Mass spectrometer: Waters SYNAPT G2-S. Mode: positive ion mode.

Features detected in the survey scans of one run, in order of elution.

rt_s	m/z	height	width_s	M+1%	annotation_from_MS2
539	100.5103	1.1e3	78	-
539	277.2132	1.1e3	25	-
555	327.2284	1.5e4	13	-
555	283.2235	3.3e3	17	-
555	167.9934	3.0e3	29	-
555	787.5922	1.2e3	34	-
560	313.2126	3.1e3	17	-
560	763.4901	2.4e3	75	-
560	835.5376	2.3e3	21	-
563	756.5487	5.1e3	38	-
563	804.7245	1.5e3	34	-
568	345.2383	9.0e4	33	-
568	806.5618	1.7e4	59	46	PC 38:6, C46H80NO8P [M+H]+
568	760.5801	1.3e4	38	44
568	813.6780	9.0e3	38	54
568	837.5377	2.7e3	45	-
568	712.4442	2.7e3	50	-
568	844.5315	2.6e3	59	-
568	780.4919	2.6e3	29	-
568	703.5725	2.4e3	26	-
568	832.5202	2.3e3	29	-
568	741.4624	2.3e3	21	89
568	747.4807	2.3e3	38	-
568	765.4849	2.1e3	17	-
568	723.9504	2.1e3	50	106
568	755.4694	2.0e3	38	-
568	717.4417	2.0e3	26	-
568	764.5146	2.0e3	29	-
568	779.4971	1.9e3	26	-
572	297.2386	2.2e4	21	-
572	701.5545	9.7e3	21	53
572	786.5955	7.3e3	38	52
572	828.5437	7.2e3	25	64
572	723.5378	4.9e3	16	42
572	744.5528	4.4e3	29	-
572	184.0731	4.2e3	25	-
572	835.6598	3.7e3	25	83
572	783.5003	3.3e3	42	-
572	720.4544	3.3e3	29	-
572	807.5028	3.1e3	26	68
572	769.4951	3.0e3	26	-
572	731.4605	2.9e3	59	-
572	781.4907	2.8e3	34	-
572	761.4773	2.8e3	54	-
572	786.4863	2.6e3	34	-
572	798.4955	2.5e3	29	-
572	749.4661	2.5e3	24	-
572	823.5222	2.5e3	50	-
572	776.4891	2.4e3	29	68
572	845.5288	2.4e3	42	-
572	709.4508	2.3e3	50	-
572	700.4342	2.3e3	29	-
572	722.4621	2.2e3	29	-
572	809.5203	2.2e3	38	-
572	184.8885	2.0e3	67	-
572	686.4250	2.0e3	26	-
572	716.4461	1.8e3	59	-
572	772.4783	1.8e3	51	-
572	803.5040	1.7e3	21	-
572	780.5451	1.6e3	38	-
575	808.5789	2.9e4	21	54
575	341.2646	2.7e4	16	-
575	770.4856	3.5e3	45	-
575	783.4892	3.4e3	46	53
575	733.4636	3.3e3	55	75
575	767.4828	3.1e3	59	-
575	782.4835	3.0e3	26	-
575	771.4928	3.0e3	21	-
575	756.4671	2.9e3	25	-
575	796.4990	2.8e3	50	-
575	732.4637	2.8e3	24	-
575	826.5174	2.8e3	47	-
575	699.4382	2.7e3	59	-
575	762.4794	2.6e3	45	-
575	728.4545	2.5e3	21	-
575	829.5175	2.4e3	63	-
575	812.5055	2.3e3	80	-
575	721.4426	2.3e3	33	-
575	799.5053	2.3e3	62	69
575	751.4817	2.2e3	25	-
575	736.4659	2.2e3	43	-
575	171.1489	2.1e3	99	-
575	681.4211	1.9e3	45	-
575	842.5515	1.8e3	42	-
575	702.4382	1.6e3	38	-
575	738.4782	1.5e3	33	-
580	830.5596	1.3e4	29	47
580	846.5338	4.6e3	38	63
580	756.4770	3.8e3	50	64
580	806.5062	3.4e3	43	-
580	773.4857	2.9e3	55	-
580	798.5039	2.8e3	87	-
580	730.4546	2.8e3	59	-
580	737.4645	2.7e3	59	-
580	847.5317	2.7e3	63	-
580	790.5014	2.7e3	45	-
580	788.4950	2.7e3	47	-
580	714.4498	2.7e3	84	-
580	710.4444	2.6e3	55	-
580	797.4946	2.6e3	29	-
580	813.5106	2.6e3	42	-
580	794.4981	2.5e3	58	-
580	754.4727	2.5e3	58	-
580	810.5089	2.4e3	46	-
580	746.4798	2.2e3	54	-
580	787.4890	2.2e3	50	-
580	736.4578	2.2e3	58	-
580	706.4373	2.1e3	45	-
580	766.4898	2.1e3	63	-
580	834.5324	1.9e3	33	-
580	778.5013	1.8e3	63	-
580	761.3696	1.7e3	37	-
580	812.5242	1.7e3	50	-
580	673.4203	1.5e3	42	-
580	708.4395	1.4e3	26	-
584	782.5643	8.4e4	29	48
584	311.2545	5.5e4	17	-
584	369.3498	5.1e4	17	29	C27H45+
584	355.2803	9.4e3	17	-
584	170.0962	6.3e3	74	-
584	760.4740	2.7e3	55	-
584	759.4720	2.7e3	41	-
584	712.4373	2.5e3	29	-
584	791.4905	2.2e3	34	80
584	726.4568	2.2e3	67	-
584	261.1089	2.1e3	80	-
584	725.4590	2.0e3	84	-
584	834.5214	2.0e3	50	-
584	764.4775	1.9e3	43	-
584	833.5219	1.8e3	46	-
584	793.3871	1.8e3	55	-
584	279.0924	1.7e3	153	-
584	774.4792	1.6e3	38	-
584	761.9796	1.6e3	22	-
589	413.2635	2.6e3	59	-
589	747.4677	2.6e3	29	75
589	703.4378	2.4e3	38	-
589	711.4371	2.0e3	55	-
589	721.4540	2.0e3	53	-
589	718.4448	2.0e3	33	-
589	841.5267	1.9e3	47	72
589	743.4621	1.5e3	59	-
593	804.5464	7.7e4	26	46
593	820.5197	1.9e4	29	54
593	745.4716	4.4e3	46	-
593	775.4868	2.8e3	79	-
593	717.4533	2.6e3	29	-
593	173.0784	2.6e3	254	-
593	740.4692	2.1e3	33	-
593	215.1250	2.1e3	250	-
593	746.4638	2.0e3	41	-
593	722.4494	2.0e3	29	-
597	739.4594	2.5e3	41	-
597	795.5079	2.3e3	37	-
597	828.5299	2.3e3	42	-
597	776.4801	2.0e3	25	-
597	691.4352	2.0e3	37	-
597	763.4713	1.9e3	37	-
597	810.5161	1.5e3	83	-
605	757.4767	1.7e3	49	-
605	779.4917	1.6e3	16	-
605	730.3471	1.5e3	32	-
605	732.3531	1.4e3	33	-
610	217.1042	3.0e3	271	-
610	706.4377	1.8e3	25	-
610	743.4722	1.4e3	42	-
610	755.4706	1.3e3	50	-
613	801.5137	1.7e3	41	-
613	780.6205	1.2e3	29	-
613	766.4794	1.2e3	37	-
613	720.4496	1.1e3	32	-
618	784.5800	1.6e4	29	58
618	806.5615	1.4e4	29	-
618	823.5372	3.3e3	17	83
618	732.5485	2.5e3	20	-
622	796.5199	3.4e4	34	43
622	782.0574	1.9e3	37	-
622	773.4769	1.3e3	29	-
622	789.5356	8.4e2	20	-
626	848.5357	9.1e3	37	-
626	737.4558	2.1e3	25	-
626	768.4739	1.5e3	42	-
626	774.4841	1.3e3	57	-
630	785.5770	2.7e3	66	-
630	807.5024	1.2e3	24	-
630	738.4701	1.2e3	37	-
633	780.5467	1.9e5	24	43	C42H80NNaO8P+
633	758.5650	1.9e5	29	42	PC 34:2, C42H80NO8P [M+H]+
633	377.3010	2.9e4	12	-
633	781.0472	2.6e4	16	-
633	495.2850	9.4e3	29	-
633	721.4723	7.4e3	20	46
633	783.5535	4.5e3	24	-
633	789.0354	1.8e3	29	-
633	737.4451	1.5e3	16	-
638	849.5359	4.6e3	37	-
638	751.4773	1.2e3	101	-
638	745.4646	1.1e3	34	-
642	826.5226	1.4e3	24	-
642	769.3609	1.3e3	37	-
